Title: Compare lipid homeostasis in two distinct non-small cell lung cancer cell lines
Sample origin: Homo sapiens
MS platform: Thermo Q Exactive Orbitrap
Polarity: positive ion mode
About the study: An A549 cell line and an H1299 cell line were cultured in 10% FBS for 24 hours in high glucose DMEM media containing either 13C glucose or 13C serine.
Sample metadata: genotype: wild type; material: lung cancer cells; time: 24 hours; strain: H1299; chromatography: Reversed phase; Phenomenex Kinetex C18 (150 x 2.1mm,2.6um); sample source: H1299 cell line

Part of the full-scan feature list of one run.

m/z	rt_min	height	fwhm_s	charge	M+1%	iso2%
669.5776	14.36	4.4e5	6	-	-	-
1006.7580	14.36	3.8e5	7	-	-	-
670.5811	14.36	3.6e5	3	-	-	-
673.4552	14.36	3.5e5	5	-	-	-
775.6724	14.36	3.3e5	6	-	-	-
839.6234	14.37	1.5e6	4	1	40	60
784.5857	14.37	1.5e6	7	1	57	-
994.7170	14.37	8.2e5	7	-	-	-
759.5916	14.37	7.5e5	4	-	-	-
764.6356	14.37	6.6e5	9	-	-	-
766.6419	14.37	3.4e5	4	-	-	-
767.6180	14.38	5.0e5	7	-	-	-
800.6371	14.38	4.4e5	3	-	-	-
780.5810	14.38	4.2e5	3	-	-	-
676.4653	14.38	3.3e5	6	-	-	-
621.5775	14.39	1.7e6	7	-	-	-
615.5573	14.39	1.3e6	6	1	49	-
635.6244	14.39	9.2e5	6	-	-	-
636.6278	14.39	6.1e5	6	-	-	-
872.6164	14.39	5.4e5	6	1	53	-
623.5842	14.40	2.3e6	7	-	-	-
622.5809	14.40	1.3e6	6	-	-	-
757.5849	14.40	1.2e6	6	1	44	-
620.5741	14.40	9.4e5	6	-	-	-
629.6043	14.40	9.4e5	6	1	55	81
619.5707	14.40	9.2e5	7	-	-	-
633.6175	14.40	7.9e5	6	1	55	-
637.6313	14.40	7.5e5	5	1	52	61
618.5675	14.40	5.8e5	6	-	-	-
818.5695	14.40	4.5e5	6	-	-	-
597.5778	14.40	3.2e5	3	-	-	-
625.5908	14.41	2.4e6	6	1	54	-
627.5974	14.41	1.9e6	6	1	41	-
610.5407	14.41	1.5e6	10	1	48	-
624.5876	14.41	1.5e6	6	-	-	-
588.5470	14.41	1.5e6	6	-	-	-
586.5404	14.41	1.4e6	5	1	59	-
773.6534	14.41	1.1e6	6	1	51	-
763.5946	14.41	1.0e6	25	-	-	-
589.5503	14.41	1.0e6	6	-	-	-
592.5602	14.41	9.7e5	6	1	49	-
862.6321	14.41	9.5e5	6	1	60	-
776.6242	14.41	9.3e5	4	1	44	-
580.5201	14.41	8.2e5	6	1	43	-
594.5673	14.41	6.8e5	4	1	56	-
827.6351	14.41	5.9e5	8	-	-	-
612.5473	14.41	5.6e5	6	-	-	-
583.5300	14.41	5.1e5	4	-	-	-
617.5638	14.41	4.9e5	6	-	-	-
600.5878	14.41	4.7e5	5	-	-	-
598.5811	14.41	4.6e5	6	-	-	-
602.5946	14.41	4.5e5	5	-	-	-
632.6140	14.41	4.3e5	6	-	-	-
596.5743	14.41	4.2e5	5	-	-	-
844.6407	14.41	3.6e5	5	-	-	-
599.5845	14.41	3.5e5	4	-	-	-
579.5344	14.41	3.5e5	7	-	-	-
856.6620	14.41	3.4e5	10	-	-	-
837.6492	14.41	3.3e5	6	-	-	-
578.5135	14.42	2.2e6	7	1	41	-
787.6712	14.42	4.3e5	9	-	-	-
517.4467	14.42	3.7e5	31	-	-	-
590.5537	14.43	1.4e6	6	1	47	-
585.5371	14.43	5.7e5	6	-	-	-
584.5342	14.43	5.6e5	6	-	-	-
601.5912	14.43	3.4e5	3	-	-	-
823.6045	14.43	2.9e6	8	1	67	-
792.5910	14.43	1.0e6	7	1	51	-
915.6676	14.43	6.6e5	5	1	85	-
618.5059	14.43	4.8e5	6	-	-	-
795.6048	14.43	4.4e5	9	-	-	-
836.6470	14.43	3.9e5	10	-	-	-
844.5834	14.44	5.2e5	8	1	56	-
575.5035	14.45	1.1e6	9	1	38	-
917.6744	14.45	8.5e5	6	1	75	67
778.6578	14.45	8.3e5	6	-	-	-
634.5405	14.45	6.7e5	5	1	42	-
872.7707	14.45	5.5e5	32	1	57	-
857.6654	14.45	4.1e5	11	-	-	-
871.6716	14.46	2.3e6	18	1	66	57
879.6983	14.46	2.2e6	12	1	64	82
877.6918	14.46	2.1e6	11	-	-	-
878.6952	14.46	2.0e6	11	-	-	-
876.6883	14.46	1.9e6	7	-	-	-
875.6852	14.46	1.5e6	10	-	-	-
874.6817	14.46	1.4e6	9	-	-	-
804.5917	14.46	1.3e6	5	1	49	26
914.6643	14.46	9.4e5	7	-	-	-
886.6302	14.46	7.4e5	8	1	65	43
738.6249	14.46	6.1e5	6	1	73	-
771.6228	14.46	5.5e5	20	-	-	-
704.5591	14.46	5.3e5	6	1	41	-
768.6117	14.46	4.6e5	22	-	-	-
819.8162	14.46	4.6e5	12	-	-	-
889.6387	14.46	4.0e5	14	-	-	-
853.6510	14.46	3.7e5	11	-	-	-
807.6021	14.46	3.6e5	5	-	-	-
888.6499	14.46	3.5e5	3	-	-	-
835.6432	14.46	3.2e5	9	-	-	-
803.6834	14.47	6.1e5	6	-	-	-
